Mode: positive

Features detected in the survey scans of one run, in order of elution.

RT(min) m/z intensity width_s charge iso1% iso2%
14.16 185.120 9.8e4 23 - - -
14.16 229.091 9.6e4 22 - - -
14.16 75.075 9.3e4 9 - - -
14.16 371.212 7.3e4 14 - - -
14.16 381.220 5.5e4 15 - - -
14.16 185.195 5.5e4 15 - - -
14.16 359.238 4.6e4 12 - - -
14.16 235.057 4.2e4 23 - - -
14.16 175.139 3.7e4 25 - - -
14.16 391.052 3.5e4 18 - - -
14.19 175.059 1.0e5 14 - - -
14.19 72.081 9.9e4 8 - - -
14.19 186.134 5.1e4 23 - - -
14.19 452.321 3.5e4 93 - - -
14.21 218.186 2.1e5 60 - - -
14.21 238.115 7.9e4 23 - - -
14.21 179.090 5.6e4 18 - - -
14.21 185.062 5.5e4 28 - - -
14.21 237.081 3.7e4 23 - - -
14.24 714.725 1.3e5 8 - - -
14.24 170.096 1.0e5 516 - - -
14.24 138.105 9.2e4 6 - - -
14.34 138.105 6.4e4 9 - - -
14.37 185.120 4.2e4 11 - - -
14.39 123.040 2.1e5 386 1 15 22
14.42 82.014 3.4e4 296 - - -
14.47 349.040 5.8e4 20 - - -
14.50 366.066 1.0e5 20 1 17 -
14.50 371.021 7.5e4 19 - - -
14.57 218.988 3.8e4 31 - - -
14.60 128.954 2.7e5 34 - - -
14.63 428.036 4.4e4 17 - - -
14.68 714.726 4.3e4 12 - - -
14.81 142.948 5.9e4 238 - - -
14.91 709.933 3.9e4 22 - - -
14.96 164.067 2.4e5 383 - - -
15.07 144.982 2.4e5 37 - - -
15.07 714.558 4.7e4 8 - - -
15.12 228.196 2.4e5 518 - - -
15.14 128.954 2.7e5 42 - - -
15.14 241.154 4.8e4 377 - - -
15.43 710.077 4.8e4 8 - - -
15.45 144.982 2.6e5 17 - - -
15.45 172.133 2.1e5 404 1 11 -
15.58 257.933 6.0e4 20 - - -
15.66 155.107 4.9e4 284 - - -
15.66 277.199 4.6e4 343 - - -
15.69 400.887 5.1e4 210 1 26 -
15.82 128.954 3.2e5 37 - - -
16.02 144.982 2.6e5 20 - - -
16.02 104.071 2.0e5 75 - - -
16.02 250.988 6.0e4 347 - - -
16.05 89.107 2.6e5 54 1 5 -
16.08 709.934 3.6e4 12 - - -
16.10 104.071 1.9e5 118 - - -
16.10 119.082 1.7e5 33 - - -
16.18 322.910 5.2e4 222 - - -
16.18 229.199 3.9e4 400 - - -
16.20 276.195 2.0e5 440 - - -
16.20 163.071 1.6e5 174 - - -
16.20 166.065 4.1e4 334 - - -
16.44 710.077 4.4e4 12 - - -
16.54 176.103 7.2e4 31 - - -
16.88 250.051 3.9e4 40 - - -
16.90 296.131 3.7e4 459 - - -
16.98 378.900 3.8e4 154 - - -
17.16 164.103 3.4e4 54 - - -
17.29 179.035 1.3e5 68 - - -
17.45 280.983 3.4e4 214 - - -
17.47 346.982 4.4e4 140 - - -
17.50 375.937 6.9e4 207 - - -
17.53 221.017 4.1e4 196 - - -
17.55 274.994 6.9e4 169 - - -
17.60 197.017 8.2e4 134 - - -
17.65 709.934 3.5e4 31 - - -
17.68 273.960 5.0e4 120 - - -
17.71 351.937 9.4e4 182 - - -
17.71 452.880 4.7e4 155 - - -
17.71 449.337 3.4e4 82 - - -
17.86 198.001 3.4e4 96 - - -
17.89 102.055 1.1e5 6 - - -
17.91 89.107 2.0e5 14 - - -
17.91 438.841 3.5e4 70 - - -
17.94 374.903 1.2e5 96 - - -
17.94 143.040 1.1e5 138 - - -
17.94 297.960 7.2e4 144 - - -
18.02 296.926 7.0e4 45 - - -
18.04 144.928 1.9e5 62 - - -
18.07 186.944 1.4e5 45 1 19 18
18.07 181.034 6.5e4 51 - - -
18.07 250.891 5.3e4 26 - - -
18.07 362.897 5.0e4 16 - - -
18.07 164.930 4.9e4 70 - - -
18.09 226.936 1.0e5 12 1 15 16
18.09 292.908 9.3e4 11 - - -
18.09 218.949 5.2e4 12 - - -
18.09 290.884 5.2e4 8 - - -
18.12 358.879 6.3e4 9 - - -
18.15 570.809 4.7e4 9 - - -
18.17 149.023 3.4e5 171 - - -
